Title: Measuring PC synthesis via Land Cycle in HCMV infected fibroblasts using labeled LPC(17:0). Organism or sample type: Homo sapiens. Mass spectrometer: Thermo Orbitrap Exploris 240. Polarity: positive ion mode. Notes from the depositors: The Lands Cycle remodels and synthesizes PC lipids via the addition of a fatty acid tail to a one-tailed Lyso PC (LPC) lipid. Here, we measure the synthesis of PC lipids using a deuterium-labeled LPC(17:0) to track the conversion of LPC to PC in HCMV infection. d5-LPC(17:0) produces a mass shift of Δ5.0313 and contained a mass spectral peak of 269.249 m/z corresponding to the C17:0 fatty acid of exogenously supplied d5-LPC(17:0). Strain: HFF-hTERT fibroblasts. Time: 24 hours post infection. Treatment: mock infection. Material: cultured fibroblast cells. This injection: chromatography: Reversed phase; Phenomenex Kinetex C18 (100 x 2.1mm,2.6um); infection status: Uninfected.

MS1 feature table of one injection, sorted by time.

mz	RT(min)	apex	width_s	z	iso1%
419.2428	5.67	8.3e4	5	-	-
502.4466	5.67	8.2e4	8	-	-
251.1643	5.67	7.5e4	13	-	-
471.2140	5.67	7.4e4	17	-	-
713.6276	5.67	7.1e4	3	-	-
339.3257	5.67	6.8e4	5	-	-
736.5127	5.67	6.7e4	11	-	-
486.4320	5.68	5.7e5	4	1	37
425.3042	5.68	5.4e5	4	1	19
825.7337	5.68	3.9e5	3	-	-
443.2679	5.68	3.7e5	5	1	24
812.7136	5.68	3.4e5	3	1	43
444.3853	5.68	3.3e5	5	1	36
773.5873	5.68	3.0e5	4	1	51
767.6357	5.68	2.9e5	4	1	63
750.5284	5.68	2.7e5	6	1	50
734.5330	5.68	2.6e5	4	1	48
718.5019	5.68	2.4e5	6	1	46
784.6819	5.68	2.2e5	3	1	72
764.6061	5.68	2.0e5	4	-	-
469.3111	5.68	1.8e5	5	-	-
423.3081	5.68	1.6e5	6	-	-
296.2947	5.68	1.5e5	3	-	-
465.2497	5.68	1.4e5	4	-	-
809.6094	5.68	1.3e5	4	1	71
500.4480	5.68	1.2e5	4	-	-
511.2553	5.68	1.2e5	4	1	31
485.4361	5.68	1.1e5	6	-	-
327.3256	5.68	9.9e4	4	-	-
298.3104	5.68	9.4e4	10	-	-
439.2562	5.68	8.9e4	4	-	-
466.2748	5.68	8.9e4	4	-	-
852.7272	5.68	8.2e4	3	-	-
517.2894	5.68	7.4e4	5	-	-
517.2725	5.68	7.4e4	4	-	-
835.2388	5.68	7.2e4	10	-	-
439.3194	5.68	6.9e4	4	-	-
771.5745	5.69	4.4e5	5	1	43
798.7193	5.69	2.2e5	3	1	39
816.6403	5.69	1.6e5	4	1	40
669.4863	5.69	1.1e5	6	-	-
685.4159	5.69	1.0e5	3	-	-
792.5740	5.69	7.5e4	12	-	-
472.2858	5.69	6.4e4	5	-	-
762.5278	5.69	6.0e4	6	-	-
724.5127	5.70	2.5e5	13	1	43
367.3359	5.70	2.2e5	6	1	34
578.4180	5.70	1.7e5	6	1	40
428.2794	5.70	1.5e5	6	-	-
419.3526	5.70	1.2e5	4	-	-
441.3726	5.70	1.0e5	5	-	-
474.3790	5.70	1.0e5	3	-	-
533.2371	5.70	8.1e4	3	-	-
448.2691	5.70	7.6e4	13	-	-
788.5432	5.70	7.3e4	14	-	-
702.2136	5.71	1.7e5	6	-	-
703.2144	5.71	1.6e5	4	1	47
353.3412	5.71	5.5e4	14	-	-
772.6134	5.72	1.1e5	4	1	53
677.5824	5.72	1.1e5	9	1	57
825.6777	5.73	3.1e5	5	1	52
457.1851	5.74	1.0e5	5	-	-
494.4565	5.74	8.5e4	5	-	-
749.5805	5.74	6.5e4	6	-	-
375.3470	5.74	5.7e4	5	-	-
327.2270	5.75	2.0e5	4	1	20
321.2102	5.75	1.5e5	4	1	23
389.1977	5.75	1.2e5	4	1	26
342.3367	5.75	1.2e5	4	-	-
407.2769	5.75	7.1e4	4	-	-
486.4155	5.75	7.0e4	4	-	-
381.2686	5.75	6.2e4	3	-	-
525.1722	5.75	6.1e4	6	-	-
402.3216	5.76	4.2e5	4	1	28
411.3082	5.76	1.3e5	6	-	-
490.4467	5.77	1.0e5	6	-	-
743.5818	5.77	9.5e4	4	1	41
374.3436	5.77	8.6e4	4	-	-
379.2988	5.77	8.3e4	4	-	-
728.5887	5.77	6.5e4	9	-	-
432.4410	5.77	6.5e4	4	-	-
348.3472	5.77	6.3e4	4	-	-
439.3572	5.77	5.9e4	3	-	-
441.3548	5.78	1.6e5	4	-	-
445.3482	5.78	8.1e4	5	1	31
419.3730	5.78	7.6e4	4	-	-
732.5178	5.78	6.3e4	12	-	-
883.7192	5.79	2.8e5	5	1	58
502.4618	5.79	2.6e5	5	1	43
383.3310	5.79	1.4e5	9	1	35
813.6006	5.79	1.2e5	4	1	57
753.6374	5.79	1.1e5	3	1	53
711.5338	5.79	7.0e4	7	1	43
823.6578	5.80	2.2e5	3	1	56
622.4440	5.80	9.9e4	6	-	-
684.5615	5.80	9.1e4	4	1	31
494.3607	5.80	8.4e4	6	1	29
706.5015	5.80	7.3e4	11	-	-
411.2378	5.81	5.9e4	7	-	-
336.3261	5.82	2.5e5	4	1	26
